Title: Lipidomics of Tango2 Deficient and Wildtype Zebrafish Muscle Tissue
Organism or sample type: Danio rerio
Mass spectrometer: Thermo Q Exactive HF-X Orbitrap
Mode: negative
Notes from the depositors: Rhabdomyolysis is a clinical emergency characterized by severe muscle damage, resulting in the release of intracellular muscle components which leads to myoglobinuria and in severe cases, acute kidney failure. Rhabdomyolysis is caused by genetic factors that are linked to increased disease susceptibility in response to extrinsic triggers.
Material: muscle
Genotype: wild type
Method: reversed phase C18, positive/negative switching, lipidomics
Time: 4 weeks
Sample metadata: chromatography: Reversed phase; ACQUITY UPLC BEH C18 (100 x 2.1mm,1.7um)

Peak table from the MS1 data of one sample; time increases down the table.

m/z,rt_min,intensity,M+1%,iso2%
861.0534,7.61,2.1e5,-,-
204.9403,7.61,2.1e5,-,-
930.6114,7.63,7.2e5,59,-
862.6355,7.63,6.5e5,-,-
479.4473,7.63,6.2e5,40,-
848.5722,7.63,3.7e5,-,-
1666.9626,7.63,2.7e5,-,-
218.9882,7.63,2.3e5,-,-
560.0421,7.63,2.3e5,-,-
434.0260,7.63,2.3e5,-,-
339.0066,7.63,1.9e5,-,-
344.9959,7.63,1.7e5,-,-
232.9841,7.63,1.3e5,-,-
814.5654,7.66,2.9e5,-,-
332.1132,7.66,2.2e5,-,-
423.0063,7.66,2.1e5,-,-
535.4014,7.66,2.0e5,-,-
209.8337,7.66,1.7e5,-,-
445.0099,7.66,1.4e5,-,-
732.4640,7.68,3.5e5,-,-
813.0717,7.68,2.1e5,-,-
353.0037,7.68,2.1e5,-,-
784.5514,7.71,4.4e5,77,-
299.8662,7.71,2.2e5,-,-
796.0851,7.71,2.2e5,-,-
324.9903,7.71,1.4e5,-,-
201.8347,7.73,2.3e5,-,-
373.0100,7.73,2.2e5,-,-
379.0003,7.73,2.0e5,-,-
356.9980,7.73,1.9e5,-,-
409.3121,7.75,9.5e5,-,-
818.5564,7.75,7.6e5,-,-
914.5200,7.75,4.0e5,67,-
407.2958,7.75,3.7e5,-,-
817.5046,7.75,3.0e5,64,-
297.8693,7.75,2.8e5,-,-
250.9946,7.75,2.5e5,-,-
858.5340,7.75,2.3e5,-,-
878.4978,7.75,2.0e5,-,-
294.1828,7.75,1.3e5,-,-
